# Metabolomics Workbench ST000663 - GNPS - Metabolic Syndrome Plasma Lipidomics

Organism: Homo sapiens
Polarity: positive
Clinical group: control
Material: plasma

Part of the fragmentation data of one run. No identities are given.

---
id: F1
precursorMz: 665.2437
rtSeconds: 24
mass: [136.9391, 238.8756, 260.9258, 278.8984, 315.0963, 315.1292, 333.1058, 360.9666, 361.0093, 418.8546, 440.9014, 484.9134, 500.8639, 500.9623, 529.2089, 566.9171, 582.8862, 587.2173, 605.2388, 629.2251, 647.2241, 665.2427]
RelativeIntensity: [12, 11, 10, 13, 20, 38, 36, 16, 10, 11, 9, 10, 16, 19, 28, 15, 10, 24, 23, 35, 37, 100]

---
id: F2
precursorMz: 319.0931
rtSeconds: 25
mass: [96.9228, 120.9798, 136.0792, 136.9400, 138.9386, 138.9648, 160.9002, 176.8776, 198.9449, 218.9421, 220.9416, 221.0306, 234.9135, 236.9137, 236.9805, 237.0935, 237.1120, 256.1181, 259.1348, 274.9120, 302.1018, 319.0949]
RelativeIntensity: [2, 1, 1, 32, 55, 1, 1, 1, 1, 12, 27, 1, 1, 17, 1, 1, 1, 1, 1, 3, 4, 100]

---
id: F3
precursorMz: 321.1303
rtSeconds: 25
mass: [62.9813, 104.9920, 138.9379, 140.9381, 140.9475, 157.0854, 180.9660, 220.9373, 222.9429, 238.8865, 238.9202, 238.9421, 239.0039, 239.0747, 261.0816, 276.9090, 321.1289]
RelativeIntensity: [1, 4, 14, 4, 2, 1, 3, 8, 7, 2, 5, 3, 17, 4, 4, 6, 100]

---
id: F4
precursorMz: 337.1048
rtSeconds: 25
mass: [96.9211, 104.9932, 112.8938, 114.8940, 136.9379, 160.8999, 172.9105, 172.9749, 186.9986, 196.8661, 236.9164, 238.9154, 239.0076, 254.8518, 254.9761, 254.9846, 255.0723, 269.0002, 276.8974, 278.9543, 337.1033]
RelativeIntensity: [2, 10, 4, 4, 2, 1, 7, 2, 8, 3, 4, 6, 3, 9, 8, 4, 3, 3, 3, 4, 100]

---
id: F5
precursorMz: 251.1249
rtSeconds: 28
mass: [59.0510, 91.0545, 121.0309, 135.0482, 135.0769, 139.0392, 149.0238, 153.0575, 163.0924, 174.0431, 177.0499, 191.0445, 191.1092, 193.0786, 196.9662, 205.0769, 209.1151, 216.1173]
RelativeIntensity: [8, 2, 9, 5, 7, 24, 19, 21, 5, 11, 21, 9, 13, 18, 6, 9, 100, 9]

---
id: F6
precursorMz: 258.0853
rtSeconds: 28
mass: [85.0667, 98.9738, 113.0590, 138.1262, 157.0148, 176.1000, 181.0871, 205.1264, 207.0268, 209.0921, 217.0208, 223.0879, 223.1297, 225.0547, 241.1447, 258.0824]
RelativeIntensity: [2, 19, 12, 10, 9, 2, 8, 10, 12, 2, 40, 17, 16, 2, 18, 100]

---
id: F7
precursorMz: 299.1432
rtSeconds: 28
mass: [69.0353, 91.0569, 96.9509, 130.9370, 134.0725, 135.0801, 136.0835, 138.1233, 183.0873, 187.0010, 197.1029, 211.1224, 217.0173, 225.0988, 238.9982, 239.1134, 243.0637, 253.1398, 258.0836, 282.1130, 282.1370, 282.1628]
RelativeIntensity: [16, 9, 12, 83, 12, 51, 22, 16, 11, 100, 15, 12, 41, 27, 40, 16, 32, 10, 38, 14, 19, 14]

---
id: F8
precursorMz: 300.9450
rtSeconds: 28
mass: [136.9415, 180.9771, 218.9449, 255.1422]
RelativeIntensity: [100, 26, 27, 4]

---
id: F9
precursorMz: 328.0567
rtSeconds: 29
mass: [85.0306, 88.1111, 147.0424, 209.1227, 252.0564, 293.2115, 311.1740, 311.1939, 328.0567]
RelativeIntensity: [15, 15, 10, 34, 38, 41, 28, 28, 100]

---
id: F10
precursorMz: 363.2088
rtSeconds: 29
mass: [59.0636, 119.0821, 143.0821, 147.1151, 214.0498, 236.9401, 242.9742, 243.0996, 250.1813, 258.0368, 261.0975, 284.0174, 291.1711, 302.0226, 303.1168, 303.1624, 309.1830, 318.9507, 327.2012, 345.1534, 346.0215, 363.2105]
RelativeIntensity: [5, 5, 9, 4, 8, 9, 5, 6, 12, 9, 8, 10, 4, 14, 8, 6, 6, 23, 11, 5, 98, 100]

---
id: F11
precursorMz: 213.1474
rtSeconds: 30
mass: [83.0879, 107.0843, 119.0667, 131.9534, 139.0899, 149.1388, 153.1214, 153.1337, 195.1366]
RelativeIntensity: [12, 27, 100, 30, 62, 32, 49, 49, 73]

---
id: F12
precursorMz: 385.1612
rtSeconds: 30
mass: [59.0628, 119.0493, 119.0613, 264.9525, 302.9725, 303.1187]
RelativeIntensity: [38, 36, 9, 53, 43, 100]

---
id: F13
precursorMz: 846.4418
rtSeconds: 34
mass: [119.0862, 135.0807, 281.1384, 295.1181, 397.2003, 415.2113, 432.2388, 846.4430]
RelativeIntensity: [12, 4, 8, 2, 2, 100, 41, 15]

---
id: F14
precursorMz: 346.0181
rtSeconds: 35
mass: [98.9814, 113.1049, 115.1249, 143.0098, 154.0283, 170.0338, 171.0143, 172.9896, 174.9952, 196.0358, 198.0237, 214.0467, 240.0296, 242.0105, 256.0310, 258.0443, 284.0183, 284.0358, 302.0202, 311.2344, 329.0089, 346.0174]
RelativeIntensity: [7, 4, 4, 4, 3, 3, 3, 5, 3, 4, 3, 8, 5, 11, 4, 3, 7, 2, 14, 4, 10, 100]

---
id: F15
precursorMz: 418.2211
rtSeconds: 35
mass: [88.1126, 91.0573, 107.0887, 118.0732, 119.0499, 119.0851, 120.0899, 121.0906, 122.0946, 135.0813, 136.0837, 383.1454, 418.2177]
RelativeIntensity: [3, 2, 1, 2, 11, 62, 64, 17, 2, 6, 3, 21, 100]

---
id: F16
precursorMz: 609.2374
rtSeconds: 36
mass: [116.9658, 195.0360, 195.1899, 592.2298, 609.2328]
RelativeIntensity: [17, 100, 6, 4, 22]

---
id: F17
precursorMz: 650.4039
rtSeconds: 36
mass: [119.0843, 135.0797, 203.1315, 219.1734, 236.1074, 236.1534, 236.1952, 281.1370, 415.1893, 415.2102, 432.2351, 437.1993, 455.1899, 650.4012]
RelativeIntensity: [9, 10, 5, 98, 1, 4, 2, 11, 4, 28, 7, 6, 3, 100]

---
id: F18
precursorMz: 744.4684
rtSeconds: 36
mass: [119.0858, 135.0790, 281.1377, 295.1143, 330.1999, 330.2600, 385.2390, 415.2097, 416.2125, 417.2146, 432.2389, 438.1810, 454.1710, 744.4612]
RelativeIntensity: [14, 4, 7, 3, 3, 3, 1, 100, 5, 3, 54, 1, 3, 8]

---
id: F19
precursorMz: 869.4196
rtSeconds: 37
mass: [453.1663, 454.1697, 455.1677]
RelativeIntensity: [43, 62, 100]

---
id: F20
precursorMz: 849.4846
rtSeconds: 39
mass: [119.0859, 120.0892, 121.0925, 135.0804, 136.0837, 281.1382, 282.1431, 283.1450, 284.1453, 295.1194, 296.1205, 297.1247, 398.2055, 399.2004, 415.2110, 416.2147, 417.2172, 418.2209, 432.2374, 433.2408, 434.2438, 435.2470]
RelativeIntensity: [20, 10, 2, 5, 3, 6, 6, 4, 1, 1, 1, 1, 2, 1, 51, 100, 99, 46, 24, 47, 47, 22]

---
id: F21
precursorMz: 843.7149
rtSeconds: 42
mass: [119.0839, 411.2811, 412.2124, 412.2747, 415.2094, 416.2176, 427.2526, 428.3021, 428.3351, 429.1655, 429.2298, 429.2690, 429.3042, 432.2426, 433.2399, 437.1954, 453.1667, 454.1877, 455.1692, 456.1645, 799.4485, 826.5502]
RelativeIntensity: [8, 7, 11, 8, 49, 56, 8, 30, 7, 11, 15, 23, 36, 33, 29, 32, 100, 10, 10, 7, 10, 7]

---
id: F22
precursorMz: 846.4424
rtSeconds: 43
mass: [119.0863, 135.0812, 281.1387, 295.1180, 397.2015, 413.8847, 415.2108, 432.2376, 846.4402]
RelativeIntensity: [13, 4, 10, 3, 3, 1, 100, 41, 13]

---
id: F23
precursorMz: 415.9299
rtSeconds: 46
mass: [91.0555, 107.0866, 117.0701, 119.0863, 120.0891, 133.0650, 135.0803, 147.0662, 281.1384, 295.1182]
RelativeIntensity: [5, 3, 2, 100, 2, 3, 13, 1, 4, 1]

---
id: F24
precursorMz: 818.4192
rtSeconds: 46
mass: [119.0861, 135.0801, 281.1383, 331.1313, 385.9631, 387.1938, 397.2108, 404.2189, 415.2118, 432.2395, 801.3934, 818.4251]
RelativeIntensity: [9, 3, 5, 14, 1, 100, 1, 18, 83, 28, 3, 27]

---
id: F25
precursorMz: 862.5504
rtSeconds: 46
mass: [119.0853, 133.0676, 135.0801, 279.1086, 282.1538, 295.1547, 297.1368, 397.1974, 415.2106, 416.2271, 417.2181, 429.2242, 430.2296, 431.2246, 431.3113, 432.2367, 433.2430, 434.2512, 437.1919, 446.2525, 447.2531, 448.2498]
RelativeIntensity: [15, 3, 3, 5, 3, 3, 10, 4, 100, 6, 7, 25, 28, 36, 3, 31, 6, 5, 4, 8, 12, 29]

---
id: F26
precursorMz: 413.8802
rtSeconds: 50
mass: [77.0417, 105.0747, 119.0844, 133.0645, 135.0772, 263.1271, 279.1128, 279.1281, 397.2069]
RelativeIntensity: [4, 9, 43, 100, 21, 11, 58, 8, 27]

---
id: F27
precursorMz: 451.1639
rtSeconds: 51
mass: [55.0547, 147.0235, 147.1129, 165.0312, 175.0133, 181.0217, 231.0751, 257.0596, 275.0683, 313.1116, 321.0282, 331.1315, 339.0402, 347.0756, 369.1830, 377.0915, 387.1906, 395.1043, 433.1605, 451.1623]
RelativeIntensity: [1, 1, 1, 5, 13, 1, 3, 3, 4, 5, 5, 25, 4, 2, 1, 12, 14, 30, 13, 100]

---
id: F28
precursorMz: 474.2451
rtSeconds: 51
mass: [59.0622, 60.0681, 60.0870, 88.1118, 107.0848, 111.0483, 113.0554, 119.0854, 129.0545, 133.0632, 133.0989, 135.0793, 161.1321, 171.1232, 261.1124, 263.1266, 263.1509, 305.1759, 415.1999, 439.2411, 457.2112, 457.2953]
RelativeIntensity: [100, 4, 6, 3, 4, 6, 2, 53, 5, 8, 2, 11, 5, 6, 31, 24, 2, 2, 11, 33, 27, 13]

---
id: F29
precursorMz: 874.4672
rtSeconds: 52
mass: [119.0837, 135.0818, 147.1130, 281.1363, 415.2129, 416.2186, 425.2238, 432.2393, 438.1925, 443.2077, 443.2427, 460.2704, 874.4677]
RelativeIntensity: [5, 2, 3, 4, 48, 2, 2, 3, 1, 3, 21, 100, 4]

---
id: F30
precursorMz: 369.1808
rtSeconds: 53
mass: [55.0560, 83.0507, 105.0672, 121.0661, 133.0613, 145.0985, 158.0712, 173.0938, 173.1029, 175.0113, 175.0176, 193.0900, 219.1070, 227.0405, 257.0576, 313.1233, 369.1860]
RelativeIntensity: [2, 12, 3, 4, 12, 2, 6, 10, 3, 2, 3, 5, 1, 2, 10, 100, 69]

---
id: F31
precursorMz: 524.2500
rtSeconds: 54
mass: [165.0320, 175.0143, 231.0796, 275.0643, 313.1118, 321.0253, 331.1295, 339.0452, 347.0679, 369.1871, 377.0860, 387.1914, 395.1004, 433.1504, 449.7246, 451.1632, 507.2287, 524.2529]
RelativeIntensity: [2, 2, 2, 3, 1, 3, 15, 2, 1, 1, 10, 8, 22, 9, 2, 100, 7, 11]

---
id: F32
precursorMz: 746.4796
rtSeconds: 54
mass: [119.0853, 135.0801, 135.1197, 153.1262, 191.1790, 209.1890, 281.1371, 297.2424, 332.2043, 332.2249, 332.2808, 386.2048, 415.1843, 415.2135, 416.2160, 432.2312, 432.2474, 437.1909, 438.2020, 556.1482, 684.1865, 746.4772]
RelativeIntensity: [12, 6, 4, 5, 57, 4, 7, 14, 5, 9, 100, 4, 4, 89, 4, 18, 17, 5, 10, 4, 7, 29]

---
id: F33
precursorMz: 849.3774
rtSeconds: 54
mass: [119.0862, 120.0926, 282.1382, 415.2157, 416.2108, 416.2323, 417.2204, 418.1963, 418.2165, 421.2004, 432.2267, 433.2383, 433.2531, 434.2403, 435.1759, 435.2313, 435.2522, 437.1934, 453.1712, 849.3873]
RelativeIntensity: [4, 1, 2, 9, 13, 1, 12, 1, 5, 1, 4, 2, 1, 4, 70, 2, 2, 100, 4, 36]

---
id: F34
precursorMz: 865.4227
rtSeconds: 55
mass: [119.0866, 407.1812, 415.2086, 416.2171, 416.2341, 432.2446, 433.1759, 433.1900, 433.2398, 434.1871, 437.1945, 450.2089, 451.1518, 451.2072, 451.2669, 451.3033, 453.1681, 522.2416, 523.2484, 805.1730, 805.4234, 865.4121]
RelativeIntensity: [14, 2, 6, 13, 11, 3, 18, 9, 7, 48, 69, 40, 48, 88, 4, 4, 100, 5, 4, 10, 3, 42]

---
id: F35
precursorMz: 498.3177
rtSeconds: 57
mass: [100.1105, 102.1277, 114.0921, 119.0826, 133.0645, 174.1054, 175.0154, 195.0427, 295.2242, 313.1175, 364.1236, 364.1653, 397.1163, 399.2222, 425.1052, 438.1929, 463.3348, 481.1781, 481.3560, 498.3188]
RelativeIntensity: [10, 85, 1, 1, 11, 4, 1, 5, 7, 8, 19, 2, 6, 9, 7, 56, 2, 69, 17, 100]

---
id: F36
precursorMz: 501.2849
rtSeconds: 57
mass: [59.0632, 102.1282, 103.1333, 119.0847, 133.0647, 161.1337, 165.0755, 266.9155, 292.9032, 297.1320, 315.1505, 381.1489, 399.1444, 415.2159, 439.2274, 441.1202, 483.3770, 484.3735]
RelativeIntensity: [37, 4, 1, 27, 5, 7, 3, 9, 9, 16, 9, 10, 28, 16, 6, 100, 15, 6]

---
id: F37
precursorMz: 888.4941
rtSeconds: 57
mass: [111.0450, 119.0863, 135.0804, 161.1352, 177.1287, 261.1120, 263.1273, 305.1747, 323.1855, 397.2079, 414.2215, 415.2135, 432.2351, 439.2465, 455.2635, 456.2729, 457.2578, 460.2746, 473.2589, 474.2831, 828.2062, 888.4959]
RelativeIntensity: [3, 25, 7, 3, 6, 35, 42, 2, 6, 21, 7, 28, 16, 100, 2, 4, 47, 2, 14, 93, 6, 53]

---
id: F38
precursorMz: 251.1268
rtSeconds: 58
mass: [77.0393, 79.0565, 83.0512, 103.0498, 105.0715, 107.0906, 121.0328, 133.0660, 149.0240, 151.0789, 153.0648, 177.0486, 205.0652, 233.0693, 251.1298]
RelativeIntensity: [4, 6, 5, 4, 11, 3, 5, 100, 14, 2, 2, 7, 3, 3, 14]

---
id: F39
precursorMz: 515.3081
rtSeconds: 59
mass: [59.0633, 100.1147, 101.1177, 119.0855, 129.0530, 366.8911, 414.1925, 416.2106, 429.1483, 455.1601, 455.2610, 513.6917, 515.3086]
RelativeIntensity: [19, 2, 1, 2, 1, 1, 4, 2, 1, 1, 1, 3, 100]

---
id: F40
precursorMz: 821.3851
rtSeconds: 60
mass: [365.1427, 405.1849, 405.8875, 406.2273, 407.1821, 407.2344, 417.2492, 419.1801, 421.2205, 422.2088, 422.2356, 423.1498, 423.1830, 423.2182, 435.1720, 437.1932, 453.1710, 479.2193, 479.2435, 699.2139, 735.0917, 821.3869]
RelativeIntensity: [2, 1, 2, 3, 92, 5, 2, 2, 7, 2, 1, 3, 8, 4, 3, 100, 8, 2, 12, 2, 2, 50]

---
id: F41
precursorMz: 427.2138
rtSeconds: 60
mass: [119.0849, 373.2641]
RelativeIntensity: [56, 100]

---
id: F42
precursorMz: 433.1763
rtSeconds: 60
mass: [69.0369, 87.0447, 91.0551, 107.0869, 117.0685, 119.0852, 120.0892, 129.0526, 133.0645, 134.0672, 135.0794, 136.0830, 136.0981, 147.0624, 281.1378, 282.1409, 415.2039, 415.2194, 416.2137]
RelativeIntensity: [3, 2, 4, 6, 5, 81, 27, 1, 14, 3, 33, 11, 2, 4, 15, 12, 3, 3, 100]

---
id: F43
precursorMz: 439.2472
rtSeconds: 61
mass: [83.0520, 91.0559, 111.0457, 119.0853, 129.0526, 133.0639, 214.9558, 223.1776, 232.9676, 239.1551, 256.9656, 257.0022, 261.1105, 263.1204, 274.9735, 275.0062, 305.1701, 305.1935, 336.9998, 376.9022, 403.3216, 421.2177]
RelativeIntensity: [4, 4, 6, 100, 8, 24, 14, 4, 10, 4, 19, 4, 55, 3, 4, 4, 3, 4, 8, 5, 6, 9]

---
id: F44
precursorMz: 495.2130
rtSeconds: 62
mass: [124.9958, 184.0725, 216.9502, 234.9569, 256.9672, 331.1594, 337.1992, 361.0921, 374.9374, 392.9478, 416.9318, 434.9563, 435.1666, 435.1857, 495.2107]
RelativeIntensity: [2, 27, 2, 1, 1, 6, 3, 7, 8, 10, 4, 7, 11, 3, 100]

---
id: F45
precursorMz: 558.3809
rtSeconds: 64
mass: [88.1169, 102.1285, 119.0842, 129.0495, 227.1326, 245.1398, 263.0938, 493.0492, 498.2050, 504.4050, 523.3636, 541.2804, 558.3726]
RelativeIntensity: [5, 48, 2, 4, 7, 10, 8, 11, 35, 4, 33, 15, 100]

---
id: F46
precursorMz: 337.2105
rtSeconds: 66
mass: [59.0622, 98.9781, 119.0840, 133.0658, 144.0903, 145.1005, 149.0231, 159.1156, 169.1037, 187.1125, 216.9439, 216.9597, 216.9753, 276.9494, 277.1127, 337.2129]
RelativeIntensity: [83, 9, 2, 45, 5, 4, 4, 16, 8, 26, 15, 4, 7, 2, 5, 100]

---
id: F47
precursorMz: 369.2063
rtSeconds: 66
mass: [94.0721, 119.0850, 133.0633, 150.0258, 159.1131, 173.0992, 193.0646, 193.0785, 194.0692, 201.1273, 202.0747, 219.1417, 232.0852, 233.0672, 234.0584, 260.0658, 260.0806, 277.0869, 278.0905, 313.1206, 352.1658]
RelativeIntensity: [4, 2, 5, 3, 4, 2, 25, 10, 19, 14, 5, 8, 10, 9, 13, 3, 2, 11, 100, 2, 40]

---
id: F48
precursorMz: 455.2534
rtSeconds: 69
mass: [59.0629, 395.0970, 395.1672, 455.2540]
RelativeIntensity: [97, 17, 6, 100]

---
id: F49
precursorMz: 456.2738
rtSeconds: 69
mass: [59.0620, 60.0590, 60.0679, 60.0825, 98.0963, 129.0576, 156.1398, 263.1278, 397.2008, 397.2235, 403.3296, 421.3288, 456.2804]
RelativeIntensity: [100, 7, 15, 5, 4, 5, 26, 3, 25, 4, 21, 22, 84]

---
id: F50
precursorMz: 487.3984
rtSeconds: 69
mass: [59.0664, 73.0761, 88.1164, 119.0850, 258.9515, 264.2427, 281.2403, 299.2631, 319.2397, 329.1115, 392.3498, 416.3651, 434.3687, 452.3856, 470.1790, 487.3998]
RelativeIntensity: [6, 3, 14, 20, 24, 12, 6, 32, 26, 27, 7, 23, 100, 16, 88, 8]

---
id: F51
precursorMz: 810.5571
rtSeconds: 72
mass: [89.0599, 119.0858, 133.0849, 177.1112, 207.1009, 247.2055, 263.1267, 291.2299, 335.2600, 397.2001, 414.2272, 667.3911, 793.5250, 807.9438, 810.5552]
RelativeIntensity: [1, 2, 1, 1, 1, 1, 7, 3, 1, 68, 4, 1, 11, 1, 100]

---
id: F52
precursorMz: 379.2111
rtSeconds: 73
mass: [133.0636, 149.0175, 154.9306, 172.9361, 172.9507, 187.9536, 214.9542, 229.1159, 232.9613, 256.9558, 256.9728, 257.0022, 258.9523, 274.9834, 276.9775]
RelativeIntensity: [3, 17, 3, 3, 18, 3, 100, 7, 23, 12, 20, 20, 16, 8, 4]

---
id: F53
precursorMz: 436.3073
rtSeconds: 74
mass: [71.0875, 89.0625, 121.0653, 133.0824, 165.0858, 177.1096, 193.0106, 193.1287, 194.0164, 209.1146, 247.2078, 256.9653, 274.9694, 291.2340, 305.1378, 306.1439, 324.1617, 364.7263, 373.3211, 377.1390, 427.7971, 436.3083]
RelativeIntensity: [15, 11, 17, 11, 8, 7, 20, 10, 15, 7, 11, 6, 6, 6, 18, 43, 8, 28, 7, 5, 76, 100]

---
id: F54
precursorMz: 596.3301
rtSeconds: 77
mass: [86.0984, 104.1051, 104.1148, 125.0022, 163.0726, 165.0299, 166.0623, 184.0732, 184.9885, 244.0400, 353.1940, 507.7455, 550.1705, 558.2745, 566.2829, 594.4292, 596.3333]
RelativeIntensity: [2, 1, 1, 4, 1, 1, 1, 54, 1, 2, 4, 2, 5, 1, 1, 2, 100]

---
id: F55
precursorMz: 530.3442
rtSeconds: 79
mass: [59.0637, 88.1141, 109.1044, 119.0855, 121.1059, 161.1438, 184.0743, 281.2409, 281.2515, 317.2715, 343.1854, 389.2695, 389.2942, 415.2077, 479.1913, 530.3475]
RelativeIntensity: [5, 37, 9, 9, 14, 3, 6, 7, 34, 42, 16, 100, 4, 18, 64, 49]

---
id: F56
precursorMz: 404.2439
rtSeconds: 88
mass: [111.0084, 112.0135, 129.0180, 130.0202, 139.0029, 140.0059, 157.0108, 158.0151, 165.0121, 185.0823, 186.0843, 213.0761, 260.1510, 274.1017, 277.2194, 329.1680, 330.1684, 362.2325, 369.2392, 369.2948, 387.2064, 404.2474]
RelativeIntensity: [17, 9, 43, 26, 31, 10, 21, 8, 11, 67, 70, 9, 10, 14, 11, 29, 100, 20, 16, 12, 12, 17]

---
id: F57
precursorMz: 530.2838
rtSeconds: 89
mass: [57.0388, 103.0460, 104.1113, 119.0834, 157.0545, 157.0996, 171.1164, 261.2140, 330.2853, 389.2699, 410.1767, 471.2565, 530.2778]
RelativeIntensity: [2, 3, 3, 11, 1, 2, 4, 6, 21, 100, 2, 16, 60]

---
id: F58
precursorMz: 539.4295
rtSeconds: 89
mass: [149.0937, 157.0855, 221.1916, 245.2422, 249.2522, 343.2591, 345.2914, 375.3759, 391.1526, 419.1909, 433.1506, 467.3855, 479.1442, 479.2896, 485.3893, 486.3926, 486.4144, 503.4034, 504.4027, 521.4179, 522.4161, 539.4230]
RelativeIntensity: [5, 5, 6, 5, 5, 12, 6, 16, 33, 8, 6, 16, 16, 18, 34, 7, 7, 43, 17, 100, 19, 68]

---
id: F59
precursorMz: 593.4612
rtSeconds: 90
mass: [121.0696, 133.0887, 166.0950, 180.1203, 184.0780, 223.1384, 248.2117, 291.2283, 292.2284, 292.2451, 293.2347, 337.2617, 449.2662, 478.3027, 533.3431, 534.2635, 557.4502, 558.4482, 575.3990, 575.4578, 576.2494, 576.4078]
RelativeIntensity: [4, 11, 7, 4, 4, 6, 5, 16, 6, 4, 7, 5, 19, 4, 8, 29, 9, 9, 5, 10, 4, 100]

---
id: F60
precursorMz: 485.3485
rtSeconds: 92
mass: [88.1135, 89.0611, 89.1157, 119.0847, 121.0672, 133.0859, 165.0907, 253.1457, 291.0957, 291.2329, 335.2466, 359.2017, 365.1057, 425.1594, 432.3557, 443.1593, 485.3427]
RelativeIntensity: [12, 5, 5, 7, 7, 6, 6, 4, 2, 5, 13, 13, 8, 73, 9, 15, 100]
